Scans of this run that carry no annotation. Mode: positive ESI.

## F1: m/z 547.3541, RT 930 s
487.3002 100
530.3507 66
529.3567 66
486.1645 62
505.2167 29
488.4202 17
504.4376 10
502.2494 7
484.7091 7
432.2924 6
185.1155 5
336.2759 3
463.3262 3
466.2361 3
221.0797 3
358.3575 2
208.0837 2
489.3833 2
186.1596 2
491.2397 2
493.3230 2

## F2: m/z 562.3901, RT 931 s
452.1205 100
451.2216 50
487.4470 19
544.4691 14
499.3753 9
531.1996 6
504.3490 5
517.2587 5
488.1860 4
545.2984 4
453.2213 4
159.0860 4
506.3571 3
384.3832 3
518.6977 3
449.2761 2

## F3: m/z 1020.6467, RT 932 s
533.3831 100
1020.6566 82
531.2343 53
532.4185 34
1002.6167 33
534.2997 28
757.6005 24
958.5327 23
541.0710 22
959.8401 21
957.2800 21
512.0044 19
291.2709 16
873.6302 16
633.2759 15
660.4161 15
961.7856 13
785.7272 13
933.5856 13
347.3940 11
988.6523 11
745.6876 11

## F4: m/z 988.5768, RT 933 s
970.6056 100
503.0843 85
901.8760 45
784.4834 45
704.4623 44
933.2421 32
987.0287 32
944.7621 30
690.6156 29
396.7920 29
952.3486 26
928.3143 25
678.8876 25
586.1581 25
900.3975 23
713.2550 22
377.2387 20
752.2388 20
486.8193 19
428.4004 18
736.3040 15
634.0122 15

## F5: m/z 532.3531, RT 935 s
375.1714 100
431.2338 80
487.2964 31
532.3537 6
319.1085 4

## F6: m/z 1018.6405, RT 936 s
1018.6385 100
531.3043 98
532.3328 70
832.2345 43
1000.5001 38
534.2817 26
510.3996 24
514.2900 20
931.3142 17
753.6381 17
692.1891 17
899.6224 16
450.3181 15
766.4875 13
759.7039 13
933.6403 12
970.4772 10
607.1147 9
987.7097 8
451.8240 8
898.4880 7
613.8264 7

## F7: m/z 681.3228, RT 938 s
194.9510 100
623.5366 13
605.4839 11
570.1769 11
294.2406 9
663.3608 8
282.2307 6
352.3032 5
277.2541 5
620.3953 5
278.2019 4
296.2699 4
505.4724 4
583.4767 4
581.5391 3
664.5782 3
487.4763 3
328.2648 3
636.5065 3
637.3231 2
243.2010 2
255.3032 2

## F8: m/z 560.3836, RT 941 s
502.2645 100
497.4459 56
543.4207 19
425.5140 14
560.3781 14
515.3581 13
542.2635 12
551.0187 9
499.2538 8
503.5185 7
498.3610 7
487.4514 5
361.3947 5
525.5030 4
546.2739 4
255.3089 4
341.3434 4
455.3766 4
419.2195 3
486.2036 3
513.4485 3
235.2640 2

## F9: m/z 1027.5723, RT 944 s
526.2826 100
502.2338 46
361.2413 18
508.2636 16
966.5408 5
385.3524 3
541.1884 3
983.9640 3
991.2834 2

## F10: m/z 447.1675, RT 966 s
391.1525 100
335.0900 76
279.0702 29
258.9830 26
223.0292 14
215.1393 13
289.1784 9
271.1469 9
429.3857 8
241.0520 8
176.9602 6
141.0602 4
159.0777 3
391.9348 3
204.9913 3
147.0507 2

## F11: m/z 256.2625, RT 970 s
256.2592 100
239.1537 10
97.0965 5
120.9517 5
117.1236 4
158.8812 4
135.0725 3
54.9866 2

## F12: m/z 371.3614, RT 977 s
354.3144 100
327.1751 83
260.1600 47
356.0867 42
309.3394 36
259.1681 26
281.3028 20
280.2822 17
146.9997 16
336.2865 16
355.3187 15
241.1043 12
337.3035 9
129.1070 8
242.2259 8
283.3103 8
311.8100 8
130.0320 7
287.0259 7
296.2583 7
315.9833 6
267.0482 6

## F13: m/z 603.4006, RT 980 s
545.3414 100
585.5117 29
542.2617 6
265.1965 5
586.5363 5
550.6950 5
560.3177 4
518.4513 3
529.3193 3
559.3402 3
594.5513 3
540.2770 3
505.3313 3
319.3539 3
415.3257 3
567.5643 2
541.2050 2
581.2927 2

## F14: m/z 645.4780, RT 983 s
645.4746 100
489.3957 28
545.4316 21
628.4109 16
350.2682 11
587.4100 7
318.2852 5
627.4113 5
459.5222 4
280.2079 4
352.3263 4
525.3961 4
547.3305 4
317.2455 3
334.2014 3
474.5205 3
194.0420 3
333.2893 3
316.1734 3
332.2196 2
503.3360 2
250.1076 2

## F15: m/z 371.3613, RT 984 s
259.1788 100
355.0699 41
308.2308 40
129.0130 31
280.2567 31
241.2101 29
147.0642 24
326.2557 22
353.2195 22
295.2695 14
329.0751 9
111.0664 5
354.1944 5
315.2094 4
325.3087 3
311.0428 3
227.1420 2
253.0679 2
298.3423 2

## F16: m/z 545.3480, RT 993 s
485.2311 100
527.3724 90
528.3320 44
184.0394 24
318.1993 22
459.4467 20
500.4879 14
509.3917 11
487.3259 11
513.4286 10
481.7200 8
501.7796 8
168.0972 8
386.3469 7
441.2817 7
185.0256 7
515.7419 7
283.7705 7
460.4865 7
499.4715 6
447.3354 6
383.0704 6

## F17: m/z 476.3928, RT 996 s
413.3437 100
431.3293 75
459.3116 2
430.3910 2
341.3311 2

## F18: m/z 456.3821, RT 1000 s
438.2498 100
411.3978 71
439.0903 29
393.2912 24
184.0429 23
447.0888 16
434.3589 16
233.0794 14
207.1931 9
318.9658 9
291.2066 8
398.2621 7
318.3009 7
234.0888 7
399.1414 7
277.1103 7
306.2728 6
333.2941 6
185.0244 6
299.2124 5
425.2980 5
358.4444 5

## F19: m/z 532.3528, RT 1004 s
375.1708 100
431.2333 78
487.2956 29
532.3549 5
319.1084 4

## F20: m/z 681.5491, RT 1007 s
294.2710 100
623.3691 81
519.3818 75
282.1374 72
277.2894 34
352.3136 34
663.4351 31
276.2971 26
353.3853 24
212.1313 24
278.3116 24
605.4048 23
505.3364 19
259.2458 18
260.9801 18
386.3263 17
296.2344 17
525.6613 16
369.2908 15
449.4319 15
578.1555 14
172.2089 14

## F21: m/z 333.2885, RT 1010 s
316.1655 100
250.0180 48
205.9681 38
315.1969 16
170.0496 9
287.3040 7
194.0949 5
273.2924 5
130.1508 4
303.2991 4
291.1740 4
123.0851 3
259.2169 3
263.2003 2
280.3039 2

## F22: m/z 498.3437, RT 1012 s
184.0728 100
185.0765 40
186.0772 32
104.1068 6
480.3348 3
498.3447 3

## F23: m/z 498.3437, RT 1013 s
480.3153 100
183.9794 69
184.9521 33
185.9566 24
478.3222 4
479.5307 2

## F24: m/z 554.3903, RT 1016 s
496.3032 100
413.1761 32
509.3504 16
536.3401 6
537.4092 5
491.3726 4
554.3862 3
511.5436 2
380.2672 2

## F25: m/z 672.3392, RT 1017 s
655.5024 100
654.5991 65
574.6331 42
616.3225 35
627.6741 35
612.5289 30
518.3483 30
569.1565 24
629.2966 23
360.1803 21
540.5243 21
626.4551 21
663.8798 20
541.1569 20
437.2439 20
613.4931 18
355.2163 17
383.2969 16
218.2007 15
279.1011 14
609.5199 14
567.8391 14

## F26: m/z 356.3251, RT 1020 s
286.0097 100
340.2625 61
285.0108 39
161.8652 25
282.3154 24
202.8927 24
233.2030 23
225.8835 21

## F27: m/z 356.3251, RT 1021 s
338.2965 100
311.1370 79
339.2251 42
300.2465 33
264.2201 25
201.0954 23
353.0433 20
228.9884 20
326.0864 18
187.1079 17
271.0665 15
324.3932 14
298.7842 13
292.8037 12
156.0292 12
276.0681 12
202.0745 12
256.8324 10
266.7797 9
283.9475 8
310.1456 7
182.0453 6

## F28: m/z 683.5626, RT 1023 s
625.5060 100
607.4894 88
294.3132 70
228.1604 44
280.2789 43
665.3884 43
296.2232 38
354.3175 27
651.4001 27
230.1786 26
198.1955 21
295.2835 21
269.2088 21
212.1420 20
498.2224 20
256.1972 19
624.6985 19
210.2429 18
579.0507 17
386.4118 16
277.1383 15
666.4537 15

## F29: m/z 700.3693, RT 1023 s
543.1885 100
146.9813 60
599.2520 53
313.1189 51
369.1810 45
313.2726 36
459.2476 26
181.0252 22
328.9576 19
487.1276 18
283.1080 15
184.0722 10
227.0465 7
175.0138 6
655.3175 6
257.0546 5
109.1016 4
331.1293 4
388.0309 4
430.2794 3
508.2562 3
260.2607 3

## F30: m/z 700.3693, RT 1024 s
655.3580 100
518.3198 69
624.3483 60
599.2831 24
642.4556 17
641.4688 15
602.4914 9
388.0037 9
656.3619 6
597.2407 5
460.3213 5
673.4616 5
682.4939 4
519.4918 3
640.7603 3
668.4378 3
296.1996 3
523.4692 3
280.9701 3
552.6879 2
362.2401 2
637.5137 2

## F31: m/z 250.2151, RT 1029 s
233.1869 100
165.0728 83
207.0351 68
147.0929 52
123.1251 43
178.9416 32
125.9982 26
219.0130 26
140.1817 16
222.1919 12

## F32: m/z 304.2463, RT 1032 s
193.0132 100
212.2380 43
122.0972 36
94.0658 31
286.2209 30
215.1278 28
153.1772 23

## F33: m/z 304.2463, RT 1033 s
287.2756 100
248.2707 45
286.2313 42
254.1913 29
150.1506 26
241.1198 18
146.1366 18
260.1040 17
289.3058 16
206.9838 16
179.0579 16
206.2155 12
258.1916 12
136.9355 11
121.0897 11
185.0201 9
124.1358 9
178.0587 9
246.1199 8
276.2670 8
262.3298 8
240.0830 7

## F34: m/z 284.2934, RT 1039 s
284.2917 100
266.1711 14
267.1561 7
249.2401 7
253.2381 5
265.3067 4
137.9955 3
123.1208 2
102.0922 2
137.0328 2
248.1298 2
151.1153 1
181.0717 1
172.1511 1
167.1032 1
239.1580 1
199.0105 1
184.1287 1
166.0105 1
195.2357 1
193.1900 1
198.0344 1

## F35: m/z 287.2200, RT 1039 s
177.0671 100
97.0049 3

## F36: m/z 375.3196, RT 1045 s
188.0037 100
172.0896 55
134.9739 42
125.0288 22
107.0417 19
155.0399 18
170.0764 18
216.1326 15
142.0511 14
153.0327 13
217.1194 11
93.1144 9
171.0471 8
173.1832 6
109.0865 5
117.0525 4
284.1772 3
97.0621 3
79.1114 3
152.0698 3
330.3765 2
91.1092 2

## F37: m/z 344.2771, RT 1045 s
312.2264 100
104.0082 10
128.9532 7
295.7120 3
296.1040 3
292.8537 3
230.2287 3
96.0550 3
94.1159 3
152.0208 2
153.8094 2
101.9111 2

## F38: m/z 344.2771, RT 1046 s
312.2177 100
326.2971 49
327.3817 27
269.0582 26
292.6944 23
300.9405 22
281.2501 20
294.2872 19
206.0684 18
299.1260 16
256.9908 14
298.0466 13
150.0908 12
263.2409 11
258.9379 9
176.9626 5
241.1402 3

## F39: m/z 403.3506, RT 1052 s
284.2658 100
283.2621 33
128.9533 10
394.3929 6
233.0968 6
149.1341 6
102.9513 5
140.8881 4

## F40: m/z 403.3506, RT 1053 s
284.2650 100
358.2676 82
385.3058 58
329.1419 54
283.2709 32
340.2985 21
357.3780 18
386.3242 12
347.2000 12
367.2383 9
361.1991 9
249.0901 6
375.3118 6
371.2667 5
301.2455 4
184.0949 4
196.9689 4
277.1546 4
273.0640 4
343.3153 4
201.0283 4
271.1099 4

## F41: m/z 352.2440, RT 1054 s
334.4003 100
335.3290 87
350.2918 37
165.0988 29
239.2839 12
280.2571 11
193.0705 11
222.0938 10
211.1993 9
251.1190 9
306.2766 8
261.0358 6
211.9878 6
237.9427 6
216.9832 6
221.2160 5
164.0872 5
317.2376 4
190.1021 4
237.2686 4
226.1442 3
310.0699 3

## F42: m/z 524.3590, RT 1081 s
184.0730 100
185.0767 36
186.0773 26
104.1069 5
506.3508 3

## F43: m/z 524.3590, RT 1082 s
506.3372 100
184.0007 69
184.9863 28
185.9941 19
504.3530 4

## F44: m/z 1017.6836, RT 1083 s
184.0729 100
496.3388 23
104.1068 18
522.3545 6
478.3283 5

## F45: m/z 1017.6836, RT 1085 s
522.3419 100
496.3416 98
625.4270 39
478.3366 19
504.3142 11
510.4289 10
679.3964 7
536.3755 6

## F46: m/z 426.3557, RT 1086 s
426.3497 100
367.2300 45
283.2402 13
265.2139 11
297.2164 10
269.1122 9
311.1607 9
255.1056 5
247.2171 5
241.0549 3
157.0068 2
227.1820 2
325.1992 2
149.0504 1
195.0945 1
209.1945 1
213.0983 1
408.2746 1
199.1500 1
144.1031 1
163.1615 1
125.0408 1

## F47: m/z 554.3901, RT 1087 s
413.3008 100
496.3910 63
536.3348 11
537.4447 4
509.4182 4

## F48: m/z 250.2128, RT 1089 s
250.2135 100
241.9866 10
153.0693 4
206.0722 3
223.9756 3
233.0349 3
187.0188 3
201.0784 2
175.1675 2

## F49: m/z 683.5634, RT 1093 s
294.1455 100
625.5353 91
280.1562 73
354.3494 41
633.4195 39
607.5618 38
296.3010 32
256.1593 31
198.0335 29
172.1165 29
386.2989 27
228.0758 23
212.0561 22
210.1279 19
665.3361 19
292.2534 16
202.1002 14
269.0852 12
276.2393 12
245.1985 11
230.2059 11
369.2852 11

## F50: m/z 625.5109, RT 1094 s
104.1068 100
184.0727 74
185.0772 13
607.5064 9
507.4131 8
589.4872 6
140.9323 5
475.1397 5
293.2158 5
360.4330 4
467.3802 4
95.9841 4
270.3119 4
172.0973 4
521.2251 4
112.9382 4

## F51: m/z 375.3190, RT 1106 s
319.1644 100
357.2986 27
188.2241 26
320.1069 22
142.0602 17
155.0981 17
216.1909 16
172.0605 15
173.1162 10
358.1671 9
330.2338 7
346.2448 6
109.0702 6
261.2060 5
125.0789 5
338.6856 5
330.9267 5
279.1109 4
313.3885 4
253.1330 4
367.0213 3
186.1523 3

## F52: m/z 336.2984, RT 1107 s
318.1975 100
319.3843 68
300.1255 19
252.0433 17
301.3452 16
294.1654 13
271.2798 12
273.2722 11
313.9912 10
233.1543 9
291.2949 8
234.1203 7
95.0833 7
196.1353 7
307.2896 6
249.1035 6
259.2228 5
238.0656 5
206.9473 5
63.0020 5
260.3046 4
179.0283 4

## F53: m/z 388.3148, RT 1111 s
343.2478 100
371.3033 63
370.3163 61
331.2007 35
163.0512 33
303.0146 30
332.3036 25
271.1709 24
330.3788 19
278.2693 18
354.2512 14
274.2140 14
353.2562 14
341.2501 12
342.2076 11
195.1748 10
264.0175 10
301.3633 10
248.2761 10
179.9178 10
232.9152 10
265.1209 10

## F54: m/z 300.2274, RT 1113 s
282.1786 100
283.3317 69
255.1595 21
247.2068 17
265.2062 10
159.8088 8
241.2169 7
113.0397 7
189.1299 4
156.1033 4
217.9988 4
240.1413 4

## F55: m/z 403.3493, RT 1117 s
284.2725 100
385.2487 74
283.1893 43
329.1167 39
357.2415 32
233.0897 22
358.2007 14
386.1486 14
371.1895 9
343.0471 7
268.2394 6
322.2177 6
269.1771 6
172.9625 6
345.9468 5
373.3247 5
255.1158 5
234.1436 4
170.0789 4
324.7849 4
297.1753 4
273.0548 3

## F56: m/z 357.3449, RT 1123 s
115.0386 100
206.0724 31
274.1355 22
340.1829 20
296.2956 15
287.0089 14
109.1000 8
121.1000 7
271.2797 7
128.9962 7
126.0498 6

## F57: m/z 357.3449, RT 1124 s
339.2105 100
245.1451 41
340.2557 34
297.0103 30
285.1777 20
330.7063 18
315.2047 18
311.1848 14
175.9453 13
275.2158 13
289.2866 12
278.2369 11
229.2447 11
281.1176 10
190.9817 10
337.3535 9
269.2468 9
150.9949 8
341.2035 8
325.2022 6
292.2853 6
298.8422 6

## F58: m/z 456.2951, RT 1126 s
315.2790 100
313.2727 34
314.2756 22
271.1517 10
184.0717 6
395.2426 3
283.2828 3
282.2796 3
281.9376 2
315.6676 2
211.9649 2

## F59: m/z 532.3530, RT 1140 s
375.1709 100
391.3105 98
431.2335 78
487.2960 27
390.3073 19
389.3044 18
532.3533 5
95.0855 4
121.1009 4
93.0697 3
319.1089 3
360.3175 3
107.0854 3
91.0540 2
119.0850 2
135.1160 2

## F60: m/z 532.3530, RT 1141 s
487.3179 100
391.3137 60
431.2556 19
389.3689 12
514.3043 12
390.2860 10
486.4464 4

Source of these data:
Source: Mus musculus
Acquired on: LTQ Orbitrap Velos
Extract: MPLEx chloroform/methanol, lipid phase
Method: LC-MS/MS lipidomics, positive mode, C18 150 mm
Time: 1 days
Strain: C57BL/6J
Treatment: wild-type West Nile virus
Material: brain cortex
Data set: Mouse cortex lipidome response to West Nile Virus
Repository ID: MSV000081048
